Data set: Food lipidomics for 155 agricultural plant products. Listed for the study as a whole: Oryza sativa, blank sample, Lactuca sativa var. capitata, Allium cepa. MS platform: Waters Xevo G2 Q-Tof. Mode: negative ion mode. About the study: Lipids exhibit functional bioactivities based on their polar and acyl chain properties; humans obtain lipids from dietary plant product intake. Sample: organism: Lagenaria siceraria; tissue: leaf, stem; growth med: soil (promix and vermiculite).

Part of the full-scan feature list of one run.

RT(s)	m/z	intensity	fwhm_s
150	691.440	4.9e2	5
150	148.047	3.6e2	2
150	760.249	4.0e2	2
151	747.474	5.2e2	2
151	852.531	3.0e2	5
152	511.280	5.7e2	6
152	552.344	4.7e2	4
152	568.235	2.0e2	4
152	591.144	6.1e2	5
152	856.622	5.3e2	4
152	164.074	3.9e2	4
152	320.716	3.3e2	5
152	144.923	2.4e2	6
153	545.206	5.4e2	4
153	647.156	5.3e2	4
153	509.220	3.8e2	5
153	494.287	2.9e2	7
154	637.388	2.0e2	4
155	653.436	3.4e2	5
155	148.051	3.3e2	3
156	853.485	2.9e2	3
156	638.390	2.3e2	3
156	693.452	3.7e2	5
157	695.485	2.4e2	4
157	107.025	2.3e2	3
157	123.057	2.0e2	3
157	836.548	1.9e2	4
157	634.408	3.9e2	2
157	671.466	3.7e2	2
157	144.926	2.6e2	6
157	916.556	3.6e2	5
157	695.469	2.2e2	4
158	319.772	3.4e2	2
158	201.803	2.7e2	3
159	354.297	3.2e2	2
159	546.258	2.9e2	2
159	553.150	2.2e2	2
159	462.302	2.2e2	2
159	509.331	3.8e2	4
159	225.798	5.0e2	2
160	785.478	4.0e2	2
160	607.172	2.6e2	4
160	257.819	5.4e2	2
160	136.052	3.5e2	2
160	160.844	2.5e2	4
160	223.839	1.9e2	2
161	544.143	3.6e2	3
161	101.934	3.2e2	5
161	645.417	5.7e2	7
161	299.256	4.5e2	1
161	635.386	2.6e2	2
162	998.575	3.3e2	3
162	916.578	2.7e2	4
162	987.549	2.2e2	6
163	1004.558	3.1e2	5
163	164.073	2.9e2	2
163	895.504	2.8e2	4
164	470.292	6.0e2	5
164	1031.553	4.4e2	3
164	932.470	3.8e2	5
164	182.835	3.2e2	4
165	997.571	7.0e2	7
165	1014.578	4.7e2	5
165	950.578	3.5e2	4
165	1030.569	4.4e2	6
165	691.445	2.4e2	5
166	199.806	7.5e2	25
166	130.042	2.3e2	8
167	998.591	3.0e2	6
167	221.840	5.3e2	3
167	219.849	6.7e2	2
167	695.458	3.8e2	4
168	691.438	3.5e2	6
168	221.844	3.2e2	3
168	694.454	3.2e2	2
168	847.495	2.5e2	4
168	121.043	2.2e2	5
168	798.489	2.1e2	6
168	591.157	6.8e2	4
168	255.823	3.6e2	4
169	491.317	7.2e2	4
169	858.653	5.3e2	3
169	162.840	4.1e2	3
170	918.574	7.4e2	4
170	528.245	6.8e2	4
170	590.189	3.1e2	4
171	101.933	6.1e2	2
171	831.511	3.3e2	3
171	670.450	2.9e2	3
171	693.452	4.3e2	5
171	257.819	4.3e2	12
171	320.716	2.2e2	5
171	160.842	3.3e2	3
171	144.882	2.6e2	3
171	121.036	2.4e2	2
172	856.525	3.9e2	3
172	830.521	3.8e2	4
172	243.899	1.9e2	7
172	122.037	3.2e2	1
172	148.050	3.1e2	1
172	123.057	2.3e2	1
172	351.288	6.3e2	3
172	221.846	4.6e2	2
172	447.332	3.5e2	2
172	255.815	2.1e2	2
172	101.934	3.5e2	2
173	945.599	6.6e2	2
173	697.477	3.8e2	1
173	137.009	2.9e2	3
173	961.589	2.5e2	3
173	320.720	2.2e2	1
173	670.459	5.2e2	4
173	671.463	3.8e2	12
173	144.926	2.8e2	6
173	695.470	3.1e2	3
174	142.880	3.1e2	2
174	987.540	2.6e2	2
174	162.838	2.5e2	2
174	384.168	2.2e2	3
174	355.160	2.6e2	4
174	116.928	2.0e2	4
174	403.305	6.4e2	3
174	221.841	4.9e2	5
175	615.170	7.1e2	4
175	840.543	6.7e2	5
175	403.312	5.9e2	4
175	394.335	3.8e2	4
175	989.552	2.1e2	3
176	909.676	4.5e2	2
176	693.444	2.2e2	4
176	1015.582	2.0e2	6
176	836.522	6.6e2	2
177	831.494	5.1e2	4
177	670.456	3.6e2	3
177	522.326	2.6e2	4
177	320.718	2.2e2	3
177	619.167	2.5e2	4
177	162.841	2.3e2	7
177	299.205	2.1e2	6
177	837.511	4.4e2	2
177	823.533	1.9e2	2
178	832.505	3.5e2	4
178	827.491	2.9e2	4
178	999.596	2.4e2	2
178	790.519	2.5e2	5
178	144.924	2.4e2	3
178	923.458	2.3e2	2
178	903.488	5.6e2	2
178	160.844	3.5e2	1
178	775.482	3.1e2	7
178	102.933	2.6e2	2
178	469.347	5.3e2	2
178	695.479	3.9e2	2
179	757.478	5.3e2	2
179	605.416	4.5e2	3
179	619.425	3.9e2	1
179	121.042	2.4e2	7
179	827.512	2.4e2	3
179	998.597	2.1e2	2
179	787.502	7.3e2	3
179	608.383	6.1e2	2
179	966.500	5.3e2	4
179	221.846	4.7e2	6
179	322.714	2.7e2	4
179	694.454	2.3e2	6
179	825.496	6.1e2	5
179	513.314	2.3e2	5
179	257.830	2.2e2	3
179	692.437	1.9e2	2
180	831.504	3.2e2	3
180	107.027	2.0e2	8
181	136.052	4.2e2	2
181	634.396	3.5e2	3
181	695.471	2.1e2	3
182	144.926	3.2e2	4
182	162.836	2.0e2	2
182	420.352	2.8e2	2
182	159.976	2.8e2	3
182	160.843	2.7e2	2
182	822.542	2.2e2	3
182	322.720	4.3e2	1
182	123.058	2.6e2	2
182	844.539	2.2e2	2
183	109.045	5.2e2	2
183	299.206	2.6e2	7
183	949.510	2.0e2	7
183	257.818	3.8e2	2
183	136.053	3.8e2	1
183	912.593	2.9e2	5
183	831.491	2.2e2	1
183	836.516	4.0e2	1
183	219.844	7.2e2	2
183	671.472	4.9e2	5
183	221.843	3.7e2	3
183	998.572	2.2e2	3
183	676.465	2.1e2	1
183	823.541	1.9e2	2
184	937.577	5.5e2	3
184	691.432	3.4e2	3
184	900.589	3.6e2	1
184	691.446	3.3e2	3
184	670.465	3.0e2	4
184	200.862	2.6e2	3
184	866.590	6.8e2	3
184	945.580	2.9e2	3
184	116.929	2.5e2	4
185	956.534	3.8e2	2
185	945.593	2.7e2	5
185	823.472	4.4e2	3
185	101.935	3.1e2	2
185	106.041	2.1e2	3
185	759.487	4.0e2	4
186	824.548	6.0e2	5
186	963.594	3.7e2	4
186	958.486	2.2e2	2
186	445.313	4.3e2	4
186	123.055	2.8e2	5
186	457.350	2.6e2	5
187	549.237	3.5e2	3
187	320.719	3.4e2	11
189	816.535	2.4e2	7
190	805.522	4.6e2	6
190	101.938	2.3e2	5
191	822.526	4.7e2	3
191	159.977	4.1e2	6
191	144.924	2.0e2	5
192	671.470	4.0e2	6
192	144.882	2.5e2	19
192	124.052	2.5e2	6
193	922.604	5.3e2	7
193	939.408	3.0e2	4
193	906.474	2.3e2	2
194	801.558	2.6e2	4
195	787.464	7.1e2	5
195	873.563	4.6e2	4
196	872.571	5.7e2	6
196	856.505	3.8e2	6
196	825.488	2.1e2	14
196	971.546	1.9e2	5
197	636.417	6.8e2	5
197	970.528	6.5e2	4
197	943.512	5.2e2	5
198	907.558	5.2e2	4
198	923.598	4.6e2	4
198	142.045	3.7e2	5
198	671.462	4.1e2	5
198	693.457	3.8e2	9
198	803.473	2.8e2	7
199	299.199	5.5e2	2
199	691.448	5.3e2	3
199	199.807	3.0e2	3
200	774.541	5.3e2	2
200	665.427	4.7e2	6
200	221.840	4.3e2	2
200	912.588	3.4e2	6
200	672.466	2.2e2	5
200	136.052	1.9e2	14
200	819.551	4.5e2	3
200	159.976	3.4e2	6
200	144.923	2.0e2	10
201	137.013	2.5e2	9
202	1197.884	6.7e2	4
202	1133.587	5.9e2	6
202	826.560	2.0e2	6
202	636.457	5.0e2	8
202	922.589	2.6e2	6
203	802.491	6.0e2	6
203	984.558	5.7e2	5
203	787.492	3.2e2	5
203	936.605	2.8e2	7
203	1019.530	2.0e2	6
204	979.565	6.3e2	5
204	858.538	3.4e2	6
204	144.057	2.0e2	5
207	219.846	5.4e2	4
207	909.551	2.9e2	6
207	123.057	1.9e2	7
208	197.809	7.0e2	5
208	771.514	2.3e2	7
208	119.024	2.0e2	10
208	827.497	4.9e2	3
208	789.490	4.0e2	5
208	888.616	1.9e2	2
208	813.494	6.0e2	6
208	693.448	3.6e2	3
208	221.840	2.8e2	4
208	106.044	2.5e2	1
208	134.034	2.3e2	9
208	953.544	1.9e2	5
209	829.495	6.1e2	3
209	195.810	5.2e2	5
209	684.505	4.3e2	3
209	715.467	3.8e2	3
209	691.443	2.7e2	11
209	808.519	5.3e2	3
210	109.039	6.6e2	4
210	299.202	2.0e2	7
211	1021.592	5.0e2	6
211	808.488	4.6e2	6
212	657.348	6.9e2	6
212	1009.572	3.5e2	6
212	862.584	3.4e2	9
214	844.514	6.5e2	12
216	144.878	5.0e2	10
216	691.431	3.8e2	15
219	717.473	3.9e2	11
223	1001.590	6.0e2	8
223	710.471	5.0e2	6
225	682.458	7.2e2	14
228	777.542	4.5e2	13
230	1551.080	4.1e2	15
230	1516.010	2.4e2	20
232	698.484	5.0e2	6
234	977.593	7.2e2	10
234	384.363	4.0e2	12
234	786.514	3.0e2	13
236	846.433	5.8e2	12
236	791.526	2.7e2	19
238	1557.093	6.1e2	8
238	845.435	4.5e2	10
239	1437.009	6.2e2	11
239	1504.058	4.7e2	10
239	1473.041	3.7e2	12
241	1516.047	5.7e2	9
241	1522.074	5.5e2	13
243	766.536	7.0e2	10
243	1520.079	4.8e2	6
245	785.408	2.0e2	11
248	765.536	6.6e2	9
248	774.526	6.0e2	5
248	864.552	5.9e2	6
248	759.511	4.3e2	12
248	485.284	2.1e2	12
248	776.544	6.1e2	11
248	1584.126	4.8e2	9
248	758.494	4.4e2	18
248	669.451	4.1e2	5
248	820.518	3.7e2	10
248	137.015	2.9e2	12
250	726.509	3.6e2	14
250	1558.121	2.8e2	8
250	752.539	2.4e2	8
251	1562.098	4.4e2	7
251	948.576	2.1e2	4
252	699.504	2.3e2	13
254	1528.088	5.7e2	10
254	1505.081	5.7e2	6
254	1581.126	2.2e2	6
255	938.617	5.5e2	6
258	1465.038	6.5e2	9
258	1505.092	5.2e2	7
258	792.524	4.0e2	9
258	133.043	2.9e2	11
258	322.716	2.5e2	16
258	954.603	2.1e2	6
259	109.040	6.6e2	13
259	983.514	4.5e2	9
259	820.559	4.1e2	10
259	121.042	3.0e2	12
259	985.511	2.4e2	6
260	1534.121	5.7e2	6
260	839.553	3.9e2	9
260	320.722	3.4e2	9
261	786.534	1.9e2	7
262	769.557	6.2e2	12
262	1524.117	4.4e2	7
264	768.564	7.6e2	7
264	845.579	5.5e2	10
264	712.509	4.9e2	7
264	1587.150	2.7e2	5
264	811.555	2.3e2	7
264	142.881	1.9e2	15
265	983.486	3.9e2	6
265	856.611	3.6e2	4
265	812.554	2.9e2	7
266	683.478	2.1e2	11
266	134.039	2.0e2	7
267	106.038	7.3e2	6
267	148.052	3.0e2	7
268	1016.541	5.2e2	4
268	975.533	4.6e2	8
268	1038.562	2.1e2	9
268	1077.542	2.0e2	8
269	984.507	6.4e2	5
269	1051.440	6.4e2	6
269	972.544	4.0e2	9
269	1047.561	2.8e2	10
270	952.953	6.5e2	7
270	1319.927	5.5e2	5
270	1094.388	4.9e2	6
270	997.525	4.2e2	10
270	1040.536	3.3e2	6
270	134.894	2.6e2	6
270	137.008	2.4e2	14
270	221.845	2.3e2	9
270	976.515	2.3e2	9
270	1110.459	2.1e2	7
271	1085.368	7.6e2	6
271	1087.359	6.9e2	7
271	1017.539	5.8e2	8
